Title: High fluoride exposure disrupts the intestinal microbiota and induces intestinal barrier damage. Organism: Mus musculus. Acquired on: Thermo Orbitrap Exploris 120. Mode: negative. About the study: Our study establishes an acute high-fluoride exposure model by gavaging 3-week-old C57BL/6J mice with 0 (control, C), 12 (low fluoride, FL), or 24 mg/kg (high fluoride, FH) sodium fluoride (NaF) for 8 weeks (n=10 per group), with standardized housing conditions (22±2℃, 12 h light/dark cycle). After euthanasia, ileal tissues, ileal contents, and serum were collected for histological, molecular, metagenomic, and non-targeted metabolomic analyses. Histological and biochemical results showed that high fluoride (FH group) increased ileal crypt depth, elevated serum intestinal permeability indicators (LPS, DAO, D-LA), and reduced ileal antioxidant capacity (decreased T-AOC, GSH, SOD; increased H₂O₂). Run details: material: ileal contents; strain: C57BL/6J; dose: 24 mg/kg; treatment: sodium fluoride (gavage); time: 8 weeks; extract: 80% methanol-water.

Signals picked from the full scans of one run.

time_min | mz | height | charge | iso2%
6.56 | 414.2772 | 1.5e6 | 1 | 28
6.56 | 446.1314 | 1.4e6 | 1 | 27
6.56 | 137.8916 | 1.2e6 | - | -
6.56 | 425.1629 | 8.4e5 | 1 | -
6.56 | 475.1628 | 6.0e5 | - | -
6.56 | 738.3950 | 4.3e5 | 1 | -
6.56 | 440.3162 | 2.4e6 | 1 | -
6.56 | 540.2415 | 1.1e6 | 1 | -
6.56 | 100.9290 | 7.4e5 | - | -
6.56 | 100.9295 | 6.4e5 | - | -
6.56 | 492.0675 | 5.6e5 | 1 | -
6.58 | 366.3005 | 6.9e5 | 1 | -
6.59 | 360.2666 | 1.4e6 | 1 | 33
6.59 | 153.8683 | 1.2e6 | - | -
6.59 | 155.8653 | 8.3e5 | - | -
6.59 | 370.2954 | 6.7e5 | 1 | -
6.61 | 486.2774 | 6.6e5 | 1 | 31
6.61 | 200.8585 | 2.6e6 | - | -
6.61 | 550.2256 | 1.5e6 | 1 | 14
6.62 | 463.3092 | 4.9e5 | 1 | -
6.63 | 297.2429 | 8.4e5 | 1 | -
6.64 | 579.3889 | 5.4e5 | 1 | -
6.64 | 201.8586 | 6.6e5 | - | -
6.65 | 339.2320 | 3.5e6 | 1 | 3
6.65 | 423.3259 | 2.1e6 | 1 | -
6.65 | 476.3148 | 5.1e5 | - | -
6.66 | 416.3160 | 1.3e6 | 1 | -
6.66 | 352.2846 | 8.7e5 | 1 | -
6.66 | 121.9993 | 6.6e5 | - | -
6.66 | 566.2179 | 6.3e5 | 1 | -
6.66 | 703.5137 | 4.4e5 | 1 | -
6.67 | 524.2312 | 1.8e6 | 1 | -
6.67 | 353.1416 | 1.4e6 | 1 | -
6.67 | 544.2362 | 1.1e6 | 1 | 13
6.67 | 918.6479 | 8.9e5 | 1 | 43
6.67 | 594.2130 | 5.9e5 | 1 | -
6.67 | 94.8463 | 4.2e5 | - | -
6.67 | 591.1364 | 4.2e5 | - | -
6.67 | 489.2962 | 2.1e6 | 1 | -
6.67 | 587.1419 | 1.1e6 | 1 | 90
